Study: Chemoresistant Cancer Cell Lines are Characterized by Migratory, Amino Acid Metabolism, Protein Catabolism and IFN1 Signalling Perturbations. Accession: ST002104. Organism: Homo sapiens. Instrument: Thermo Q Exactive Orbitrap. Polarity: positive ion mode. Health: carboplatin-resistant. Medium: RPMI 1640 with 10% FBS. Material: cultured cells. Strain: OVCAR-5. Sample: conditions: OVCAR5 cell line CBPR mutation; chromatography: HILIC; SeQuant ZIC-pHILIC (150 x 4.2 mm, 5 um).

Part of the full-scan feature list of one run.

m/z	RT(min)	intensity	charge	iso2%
368.1792	12.37	5.1e6	-	-
116.0707	12.39	3.7e9	1	-
122.0845	12.39	6.1e7	-	-
231.1339	12.40	7.5e7	1	2
116.1042	12.42	1.2e7	-	-
342.2386	12.42	8.0e6	1	-
328.1614	12.42	3.8e6	-	-
138.0526	12.43	2.2e7	1	-
116.0549	12.43	2.1e7	-	-
253.1155	12.43	6.5e6	-	-
221.0171	12.43	6.3e6	-	-
408.1107	12.43	4.1e6	-	-
116.0818	12.46	1.8e7	-	-
483.2422	12.46	3.8e6	-	-
116.0387	12.48	9.7e6	-	-
116.0874	12.49	2.0e7	-	-
116.0591	12.49	1.6e7	-	-
158.0925	12.52	6.8e6	-	-
116.1022	12.57	4.7e6	-	-
233.1244	12.62	2.4e7	1	-
160.1333	12.68	1.6e7	-	-
224.1281	12.68	4.5e6	1	-
146.1176	12.69	5.3e7	1	-
415.7764	12.69	5.2e6	-	-
162.1125	12.71	4.3e8	1	1
170.0925	12.71	3.9e7	-	-
324.8455	12.71	3.2e7	-	-
411.7800	12.71	4.0e6	-	-
173.0922	12.81	5.3e6	-	-
146.0812	12.83	9.9e6	1	-
182.0813	12.86	2.0e8	1	1
165.0547	12.86	2.0e7	-	-
136.0757	12.86	1.4e7	1	-
144.1020	12.86	1.1e7	1	-
123.0441	12.86	5.6e6	-	-
175.0578	12.87	1.4e7	1	-
393.1687	12.87	6.9e6	-	-
192.1085	12.90	1.2e7	-	-
121.9663	12.96	6.1e6	-	-
130.9666	12.96	4.1e6	-	-
175.1078	12.98	3.0e7	1	-
349.1176	12.98	4.3e6	1	-
194.8858	13.05	5.8e6	-	-
413.7780	13.09	7.0e6	-	-
406.1318	13.12	1.8e7	1	-
384.1499	13.12	5.7e6	1	-
326.8436	13.18	1.5e7	-	-
236.9171	13.18	4.9e6	-	-
166.0533	13.25	7.5e7	1	5
172.0671	13.27	6.0e6	-	-
148.0968	13.28	8.1e6	1	-
666.1317	13.28	5.7e6	1	-
188.0353	13.28	5.5e6	-	-
194.1025	13.34	5.2e6	-	-
174.0333	13.43	5.1e6	-	-
104.0708	13.46	1.6e7	1	-
198.0973	13.46	1.6e7	1	-
277.0893	13.46	8.8e6	1	-
145.0495	13.46	5.1e6	-	-
383.1158	13.46	4.4e6	-	-
214.0908	13.51	1.3e7	1	-
203.0527	13.54	1.4e8	1	-
212.0951	13.56	2.9e8	1	1
247.1400	13.56	2.3e7	1	-
180.0867	13.56	1.9e7	1	-
414.1402	13.57	1.0e7	-	-
310.1131	13.57	6.6e6	1	-
234.0770	13.59	3.6e7	1	5
333.5643	13.60	4.5e6	-	-
686.0974	13.62	5.0e6	1	-
664.1161	13.63	6.8e7	1	-
123.0553	13.63	5.5e6	-	-
332.5617	13.65	6.1e7	2	-
258.1548	13.71	4.3e6	-	-
170.0577	13.72	5.3e6	-	-
262.1034	13.78	4.3e6	-	-
491.1801	13.78	3.7e6	-	-
258.1095	13.80	1.9e9	1	2
537.1954	13.80	1.3e7	1	-
104.1068	13.80	7.4e6	-	-
280.0919	13.81	2.1e8	1	2
125.0000	13.81	7.2e6	-	-
462.1715	13.81	5.1e6	-	-
258.2188	13.83	4.3e6	-	-
258.0874	13.86	1.3e7	-	-
258.0726	13.86	6.7e6	-	-
284.1062	13.86	6.0e6	-	-
258.1554	13.86	5.5e6	-	-
184.0734	13.87	7.0e7	1	-
205.0683	13.87	6.1e7	1	2
183.0864	13.87	1.3e7	-	-
362.0834	13.87	4.8e6	-	-
309.1294	13.87	4.3e6	-	-
284.0798	14.06	4.8e6	1	-
234.9183	14.09	7.3e6	-	-
132.0662	14.19	9.5e8	1	1
86.0601	14.19	6.4e6	-	-
343.1521	14.19	4.1e6	1	-
114.0551	14.21	6.0e6	-	-
154.0475	14.22	4.5e6	-	-
132.0686	14.24	4.1e8	-	-
132.0812	14.24	7.4e7	-	-
216.0221	14.24	3.8e6	-	-
128.9537	14.30	4.0e7	-	-
168.9460	14.30	8.1e6	-	-
132.0585	14.31	3.5e7	-	-
132.0929	14.31	3.1e7	-	-
235.0251	14.31	3.8e6	-	-
132.0900	14.33	2.6e7	-	-
132.1180	14.33	1.7e7	-	-
131.3113	14.33	5.4e6	-	-
132.8469	14.33	4.8e6	-	-
87.0789	14.33	4.3e6	-	-
343.1645	14.33	4.1e6	-	-
133.0739	14.34	5.7e7	1	-
90.0551	14.34	2.3e7	-	-
136.0484	14.36	8.3e6	-	-
358.2446	14.36	5.3e6	1	-
132.0767	14.38	5.6e9	1	-
263.1461	14.38	5.7e7	1	-
154.0588	14.38	3.1e7	-	-
114.0664	14.38	1.2e7	-	-
132.1144	14.41	1.4e7	-	-
176.0405	14.41	9.5e6	-	-
132.8470	14.42	4.3e6	-	-
134.0807	14.44	2.2e7	-	-
132.0377	14.44	1.8e7	-	-
132.0958	14.45	1.6e7	-	-
374.0365	14.45	7.1e6	1	-
352.0546	14.47	1.1e7	-	-
164.0296	14.47	4.4e6	-	-
132.0988	14.48	5.5e6	-	-
129.0660	14.51	1.5e8	1	-
308.0909	14.51	1.1e8	1	5
120.0656	14.51	3.1e7	1	-
330.0727	14.51	2.4e7	1	-
315.1426	14.51	2.2e7	1	-
156.0769	14.53	1.8e7	1	-
312.1316	14.53	5.3e6	-	-
170.0926	14.56	4.3e6	-	-
212.0951	14.57	4.7e7	-	-
184.0967	14.57	1.0e7	-	-
184.1444	14.59	4.0e6	-	-
367.1392	14.60	3.6e7	1	-
206.0553	14.62	1.3e8	1	-
213.0985	14.62	4.0e6	-	-
184.0734	14.63	2.8e9	1	1
124.9997	14.63	8.6e6	-	-
185.0704	14.63	7.4e6	-	-
285.9955	14.63	4.4e6	-	-
90.0551	14.65	4.3e7	1	-
264.0136	14.65	7.7e6	-	-
98.9839	14.65	5.4e6	-	-
94.0622	14.65	4.0e6	-	-
262.0507	14.66	9.5e6	1	-
184.0564	14.68	2.1e7	-	-
184.0958	14.68	1.2e7	-	-
184.0414	14.69	9.3e6	-	-
184.1099	14.69	3.8e6	-	-
146.0925	14.78	3.5e7	-	-
184.1053	14.78	3.8e6	-	-
242.0769	14.80	5.9e6	-	-
191.0404	14.91	7.2e6	-	-
361.0591	14.92	5.2e6	-	-
147.0765	14.94	3.6e8	1	-
130.0500	14.94	1.9e8	1	1
169.0585	14.94	1.4e7	1	-
154.0873	14.94	1.2e7	-	-
273.9616	14.94	6.9e6	-	-
318.9695	14.94	5.0e6	-	-
389.8789	14.94	4.6e6	-	-
387.8819	14.94	4.5e6	-	-
192.0244	14.95	3.5e7	1	-
214.0062	14.95	1.8e7	1	-
249.9828	14.95	1.2e7	1	37
383.0411	14.95	5.4e6	1	-
148.0605	14.97	4.6e8	1	1
230.1863	14.97	2.9e7	1	-
176.0555	14.97	2.5e7	1	-
170.0426	14.97	9.8e6	1	-
234.0769	14.97	9.4e6	1	-
102.0551	14.97	9.3e6	1	-
158.0448	14.97	5.0e6	-	-
203.0527	14.98	4.8e7	1	2
198.0374	14.98	2.2e7	1	-
271.9647	14.98	1.9e7	1	-
329.9233	14.98	7.5e6	1	61
134.0449	14.98	5.7e6	-	-
154.0744	14.98	4.4e6	-	-
445.8405	14.98	3.8e6	-	-
447.8378	15.00	5.1e6	-	-
90.0551	15.01	6.4e6	1	-
254.8236	15.06	9.9e6	-	-
138.9065	15.07	1.7e7	-	-
90.0551	15.10	1.0e7	-	-
258.8176	15.10	6.2e6	-	-
198.8622	15.12	1.7e7	-	-
312.7822	15.12	8.0e6	-	-
196.8652	15.13	1.7e7	-	-
316.7762	15.15	8.3e6	-	-
430.6965	15.15	5.7e6	-	-
200.8593	15.15	5.6e6	-	-
432.6936	15.15	5.4e6	-	-
192.1384	15.15	4.5e6	1	-
212.0432	15.16	1.5e7	1	-
256.8206	15.16	1.3e7	-	-
140.9035	15.16	1.1e7	-	-
374.7348	15.16	5.4e6	-	-
372.7378	15.18	7.1e6	-	-
652.0525	15.18	4.2e6	1	-
370.7407	15.18	3.8e6	-	-
314.7792	15.19	1.3e7	-	-
490.6525	15.19	3.7e6	-	-
146.1177	15.24	1.1e7	1	-
122.0813	15.24	4.6e6	-	-
130.1591	15.25	8.9e6	1	-
134.0449	15.27	6.3e6	1	-
178.0088	15.27	4.5e6	-	-
177.0247	15.28	3.9e6	-	-
133.0609	15.30	1.1e7	1	-
397.1650	15.41	4.6e6	-	-
351.2502	15.44	2.2e7	2	-
236.8576	15.47	8.9e6	-	-
296.8131	15.47	5.6e6	-	-
294.8161	15.47	4.3e6	-	-
178.8990	15.50	1.2e7	-	-
238.8546	15.50	8.7e6	-	-
126.0220	15.50	6.1e6	-	-
148.0039	15.50	4.3e6	-	-
180.8961	15.51	8.3e6	-	-
302.8292	15.51	7.3e6	-	-
304.8262	15.51	7.3e6	-	-
169.9859	15.51	5.5e6	-	-
475.3255	15.53	2.5e7	1	5
244.8707	15.53	1.0e7	-	-
120.9405	15.53	9.4e6	-	-
246.8677	15.53	6.2e6	-	-
328.8529	15.53	5.1e6	-	-
286.8601	15.53	4.8e6	-	-
284.8631	15.54	7.8e6	-	-
362.2412	15.54	7.4e6	2	-
249.1573	15.54	7.3e6	-	-
350.8347	15.54	7.0e6	-	-
474.8360	15.54	3.9e6	-	-
226.9046	15.56	1.7e7	-	-
186.9122	15.56	1.3e7	-	-
270.8944	15.56	9.1e6	-	-
228.9015	15.56	5.7e6	-	-
332.8946	15.56	4.4e6	-	-
188.9093	15.56	4.4e6	-	-
352.8317	15.56	4.3e6	-	-
292.8762	15.57	2.0e7	1	34
354.8766	15.57	8.5e6	-	-
332.8690	15.57	8.2e6	-	-
500.8596	15.57	7.7e6	1	39
398.8404	15.57	7.4e6	-	-
438.8594	15.57	5.3e6	-	-
668.8243	15.57	5.0e6	1	35
376.8583	15.57	4.6e6	-	-
584.8415	15.57	4.5e6	1	40
522.8418	15.59	5.3e6	-	-
690.8052	15.59	4.6e6	-	-
606.8245	15.59	3.9e6	-	-
176.1031	15.66	7.2e6	1	-
128.9536	15.71	3.5e8	-	-
358.9185	15.71	1.7e7	-	-
778.8293	15.71	1.4e7	-	-
1030.7772	15.71	7.7e6	-	-
1114.7598	15.73	6.3e6	-	-
758.8198	15.76	4.5e6	1	-
118.0612	15.76	3.8e6	-	-
1136.7420	15.77	7.8e6	-	-
701.4927	15.77	7.5e6	-	-
402.8821	15.79	1.9e7	-	-
234.9177	15.80	8.4e7	-	-
570.8470	15.80	1.1e7	-	-
676.8103	15.80	5.4e6	-	-
129.9569	15.80	5.2e6	-	-
548.8656	15.82	2.1e7	-	-
486.8659	15.82	1.4e7	-	-
212.9358	15.82	1.4e7	-	-
424.8638	15.82	1.1e7	-	-
906.7754	15.83	4.2e6	1	-
592.8331	15.85	4.0e6	-	-
800.8113	15.86	1.8e7	-	-
274.9346	15.86	1.2e7	-	-
716.8292	15.88	2.0e7	1	5
654.8291	15.88	9.0e6	-	-
552.8092	15.88	4.5e6	-	-
663.8476	15.88	4.3e6	-	-
789.8208	15.88	3.8e6	-	-
526.8836	15.89	3.6e7	-	-
380.9004	15.89	3.5e7	1	-
340.8815	15.89	3.3e7	-	-
632.8470	15.89	2.0e7	-	-
464.8829	15.89	2.0e7	-	-
446.8454	15.89	1.3e7	-	-
884.7936	15.89	1.3e7	1	-
946.7937	15.89	8.2e6	-	-
862.8116	15.89	8.2e6	-	-
508.8467	15.89	5.6e6	-	-
274.9101	15.91	5.1e7	-	-
694.8471	15.91	1.8e7	1	-
380.8747	15.91	1.7e7	-	-
968.7759	15.91	8.5e6	1	-
1052.7596	15.91	7.6e6	-	-
822.7937	15.91	5.2e6	-	-
842.8025	15.91	4.0e6	-	-
610.8650	15.92	1.9e7	-	-
738.8114	15.92	6.5e6	-	-
1220.7251	15.92	6.2e6	-	-
442.9009	15.94	1.1e7	-	-
358.8930	15.94	4.1e6	-	-
168.9461	15.95	9.2e7	-	-
252.9282	15.95	1.7e7	-	-
106.9717	15.95	9.7e6	-	-
208.9384	15.95	4.2e6	-	-
318.8999	15.97	4.1e7	-	-
747.8297	15.97	4.5e6	-	-
296.9180	16.00	4.1e7	-	-
705.8381	16.00	4.3e6	-	-
416.8766	16.15	6.0e6	-	-
500.8595	16.15	5.7e6	-	-
752.8051	16.15	4.4e6	-	-
836.7872	16.15	4.4e6	-	-
438.8592	16.15	3.8e6	-	-
858.7694	16.15	3.7e6	-	-
186.9120	16.16	2.2e7	-	-
266.8968	16.16	9.5e6	-	-
584.8416	16.16	6.2e6	-	-
204.9225	16.16	5.5e6	-	-
332.8689	16.16	4.4e6	-	-
522.8420	16.16	3.9e6	-	-
164.9301	16.18	3.0e7	-	-
142.9481	16.18	2.7e7	-	-
226.9044	16.18	1.6e7	-	-
668.8239	16.18	6.5e6	-	-
248.9122	16.18	4.4e6	-	-
310.9125	16.18	4.3e6	-	-
354.8762	16.19	3.8e6	-	-
106.9717	16.21	7.4e6	-	-
562.8596	16.21	5.9e6	-	-
332.8944	16.21	4.7e6	-	-
690.8055	16.21	4.3e6	-	-
270.8941	16.22	5.3e6	-	-
178.9927	16.62	4.1e6	-	-
194.8857	16.68	4.2e6	-	-
235.9129	16.87	6.9e7	-	-
237.9111	16.87	1.6e7	-	-
156.0768	17.01	2.7e7	1	-
242.6418	17.15	1.3e7	2	-
234.0769	17.21	2.0e7	1	5
184.0733	17.24	1.4e7	1	-
244.0790	17.25	9.7e6	1	-
397.1649	17.25	4.7e6	-	-
212.0951	17.27	8.1e7	1	4
203.0526	17.27	7.8e7	1	1
307.0830	17.27	1.3e7	2	-
613.1584	17.27	9.2e6	1	14
383.1156	17.27	5.5e6	1	-
340.7608	17.45	3.6e7	-	-
324.8454	17.45	2.2e7	-	-
322.8472	17.45	1.5e7	-	-
228.1790	17.45	5.7e6	-	-
413.7778	17.45	3.8e6	1	-
326.8436	17.53	9.9e6	-	-
147.9835	17.59	7.1e6	-	-
144.9822	17.67	3.2e8	-	-
340.2593	17.67	8.9e7	-	-
233.9147	17.67	7.6e7	-	-
146.9803	17.68	1.5e8	-	-
192.8876	17.68	4.8e6	-	-
304.1613	17.76	8.5e6	1	-
194.1024	17.79	1.7e7	-	-
176.0918	17.79	5.4e6	-	-
341.2623	17.85	9.5e6	-	-
470.3701	17.85	9.4e6	-	-
144.9866	17.99	4.4e6	-	-
679.5107	18.03	1.0e7	-	-
104.1071	18.06	4.9e6	-	-
105.9537	18.08	7.8e6	-	-
121.9663	18.15	5.4e6	-	-
236.9170	18.17	3.8e6	-	-
103.9555	18.20	1.7e7	-	-
453.3435	18.28	4.4e7	1	-
145.9854	18.28	1.4e7	-	-
188.1758	18.28	8.5e6	-	-
680.5139	18.35	4.2e6	-	-
250.0509	18.70	1.6e7	-	-
230.9902	18.73	5.5e6	1	-
131.1180	18.78	1.1e7	1	-
174.8866	18.81	4.9e6	-	-
212.8424	18.82	5.4e6	-	-
94.9298	18.98	2.2e7	-	-
178.8734	18.98	1.2e7	-	-
232.8417	18.98	4.9e6	-	-
338.8319	18.98	4.3e6	-	-
96.9279	18.98	3.7e6	-	-
359.2372	18.99	8.4e6	2	-
376.7877	19.04	4.5e6	-	-
